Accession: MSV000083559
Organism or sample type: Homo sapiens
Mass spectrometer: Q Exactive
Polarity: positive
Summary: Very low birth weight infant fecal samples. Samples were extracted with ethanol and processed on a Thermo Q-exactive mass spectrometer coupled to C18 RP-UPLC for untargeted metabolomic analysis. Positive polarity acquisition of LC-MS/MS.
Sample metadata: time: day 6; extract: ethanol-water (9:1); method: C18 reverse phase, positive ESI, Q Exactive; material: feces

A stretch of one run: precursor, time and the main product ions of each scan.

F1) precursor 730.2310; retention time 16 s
(730.2352 100) (388.1219 82) (138.0548 46) (365.1051 39) (406.1315 34) (203.0524 30) (550.1705 30) (429.0760 23) (204.0869 19) (485.3059 19) (112.8958 18) (208.0579 17) (168.0660 17) (226.0692 16)

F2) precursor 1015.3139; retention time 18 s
(527.1380 100) (204.0868 44) (138.0550 38) (168.0658 24) (528.1420 15) (186.0760 12) (126.0551 12) (366.1403 9) (274.0922 4)

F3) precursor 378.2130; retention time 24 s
(121.0649 100) (138.0914 60) (174.9916 10) (122.0683 9) (179.0127 9) (261.0274 8) (86.0965 7) (193.0019 7) (259.0299 6) (132.1019 6) (139.0948 5)

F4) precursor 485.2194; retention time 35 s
(485.2209 100) (140.0685 11) (237.8096 7) (99.0396 7)

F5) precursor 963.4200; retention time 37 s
(138.0551 100) (204.0868 55) (168.0656 45) (126.0550 32) (366.1401 28) (186.0761 25) (233.1495 17) (144.0662 12)

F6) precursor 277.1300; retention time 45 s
(259.1154 100) (121.0645 31) (225.1127 14) (235.1694 14) (95.0494 13) (213.9228 13) (99.0439 8) (207.1019 8) (243.0867 8) (231.0318 7) (260.1189 6) (179.1060 6) (157.0975 6) (139.0751 6)

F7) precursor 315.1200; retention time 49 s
(149.0600 100) (105.0336 16) (150.0634 10)

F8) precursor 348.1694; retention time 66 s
(151.0756 100) (303.0862 17) (85.0286 14) (152.0790 10) (151.0392 9)

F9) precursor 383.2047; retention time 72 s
(225.1102 100) (181.0836 31) (157.0501 27) (140.0686 18) (97.0285 16) (226.1140 12) (115.0393 9) (217.0714 6)

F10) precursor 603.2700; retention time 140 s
(415.1643 100) (245.0698 95) (263.0802 48) (416.1677 19) (227.0591 17) (246.0732 8)

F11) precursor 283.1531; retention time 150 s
(265.1433 100) (99.0442 83) (283.1520 80) (223.1332 76) (247.1329 55) (205.1226 47) (163.1120 42) (227.1282 39) (231.1382 37) (101.0598 35) (191.1068 25) (249.1486 25) (145.1014 24) (137.0961 23)

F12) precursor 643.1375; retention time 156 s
(333.0629 100) (89.0599 14) (334.0659 14) (133.0859 7) (191.0707 5)

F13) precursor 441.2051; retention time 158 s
(441.2016 100) (95.0857 19) (167.0702 18) (99.0441 17) (107.0856 14) (81.0701 14) (353.2479 13) (125.0962 13) (95.0493 12) (165.0905 12) (85.0286 12) (183.1017 11) (111.0806 11) (89.0599 11)

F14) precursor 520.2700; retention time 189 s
(125.0963 100) (227.1281 92) (99.0441 87) (109.1011 86) (81.0702 85) (107.0855 83) (95.0856 76) (93.0698 66) (121.1013 65) (175.1119 64) (135.0808 62) (83.0494 60) (149.0962 57) (89.0599 56)

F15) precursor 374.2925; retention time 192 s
(125.0963 100) (81.0701 94) (181.1225 91) (107.0856 84) (95.0857 76) (93.0700 71) (121.1012 66) (189.1122 65) (109.1014 65) (303.2317 63) (133.1012 60) (97.1013 58) (67.0546 57) (119.0857 54)

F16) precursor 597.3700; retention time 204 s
(597.3686 100) (125.0963 24) (95.0857 20) (353.2300 19) (109.1014 18) (107.0858 18) (165.0909 18) (99.0442 17) (211.0942 16) (197.0785 16) (89.0599 16) (83.0856 16) (81.0702 15) (109.0651 14)

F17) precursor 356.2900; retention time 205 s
(356.2946 100) (97.0648 73) (95.0856 64) (81.0701 63) (201.1482 58) (107.0857 57) (339.2685 57) (93.0700 47) (121.1012 45) (109.1013 44) (293.2103 43) (100.0757 41) (133.1014 40) (147.1169 39)

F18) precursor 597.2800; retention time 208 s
(597.2867 100) (125.0961 88) (89.0600 74) (211.0939 66) (95.0857 59) (81.0702 57) (99.0440 54) (409.1808 53) (107.0856 52) (109.1014 50) (165.0912 48) (121.1011 48) (227.1273 45) (97.1011 41)

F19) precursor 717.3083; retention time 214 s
(299.1386 100) (89.0598 18) (300.1418 15) (133.0861 11) (431.1819 7) (69.0703 5) (97.1013 4)

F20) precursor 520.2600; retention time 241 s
(163.0754 100) (59.0496 34) (105.0335 25) (117.0910 17) (149.0597 10) (164.0788 10) (221.1174 5)

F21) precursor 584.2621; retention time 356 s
(299.1382 100) (286.1298 31) (300.1422 15) (282.2776 14) (59.0496 11) (281.2948 6) (283.2824 5) (89.0596 5) (271.1410 5) (133.0869 4)

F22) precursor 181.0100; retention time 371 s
(116.9719 100) (139.9879 90) (140.9959 18) (98.9612 10) (164.0819 6) (148.9619 5) (125.9722 5)

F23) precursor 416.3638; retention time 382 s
(151.0755 100) (416.3650 53) (191.1067 27) (150.0676 20) (119.0856 19) (177.0910 11) (152.0802 10) (205.1223 7) (192.1100 5) (57.0703 4)

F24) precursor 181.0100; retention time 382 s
(116.9719 100) (139.9879 94) (140.9959 17) (98.9612 10) (164.0817 7) (138.1023 6) (140.0818 6) (125.9723 5) (139.0978 5)

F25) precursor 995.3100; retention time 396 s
(239.0949 100) (225.0428 64) (167.0554 55) (91.0575 37) (299.0614 37) (221.0845 29) (295.1027 26) (149.0449 21) (240.0962 18) (369.1241 8) (227.0220 7) (296.1030 7) (300.0620 7) (168.0568 7)

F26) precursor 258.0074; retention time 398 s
(87.9771 100) (104.0083 67) (190.0199 24) (147.0143 17) (105.0036 12) (90.9769 11) (80.9483 9) (107.0605 6)

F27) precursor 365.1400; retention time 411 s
(365.1358 100) (90.9768 51) (158.9643 22) (64.9778 7) (73.0286 6) (160.9679 5) (91.9800 4) (159.9672 4) (326.8599 4) (152.8229 4) (151.0971 4) (65.9290 4)

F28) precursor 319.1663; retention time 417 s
(319.1665 100) (82.9451 21) (184.8893 10) (90.9767 9) (80.9480 7) (64.9778 3) (87.9768 2) (278.1393 2) (279.0773 2) (221.9687 2) (50.9515 2) (112.9852 2)

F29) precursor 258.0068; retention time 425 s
(87.9771 100) (104.0084 63) (190.0201 22) (80.9481 16) (147.0142 15) (105.0037 11) (90.9767 7) (148.0093 5) (155.9645 4)

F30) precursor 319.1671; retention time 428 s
(319.1664 100) (82.9451 18) (184.8887 10) (90.9768 7) (80.9479 6) (257.2103 2) (182.8927 2) (64.9778 2) (95.1051 1)

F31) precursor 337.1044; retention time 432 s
(337.1043 100) (90.9767 31) (158.9642 19) (226.9522 11) (184.8891 2) (296.1506 2) (172.0873 1)

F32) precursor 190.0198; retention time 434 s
(104.0083 100) (87.9771 73) (105.0037 33) (148.0869 15) (107.0604 14) (172.0869 12) (125.0710 11) (121.9656 11) (173.0817 8) (149.0826 7) (149.0702 7) (62.9821 6) (84.0445 4)

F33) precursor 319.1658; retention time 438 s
(319.1664 100) (82.9451 20) (184.8893 16) (90.9766 7) (80.9480 7) (64.9778 3) (182.8944 2) (128.1400 2) (239.1765 2) (148.0749 2) (151.8352 2) (66.0629 1) (67.0298 1) (66.9785 1)

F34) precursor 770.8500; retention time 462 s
(226.9517 100) (158.9642 58) (90.9767 51) (362.9264 13) (430.9136 5)

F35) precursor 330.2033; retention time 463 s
(207.1243 100) (124.0870 71) (165.1137 62) (166.0977 18) (148.0870 11) (208.1276 11) (83.0606 9) (166.1169 6) (230.1404 5) (125.0907 4)
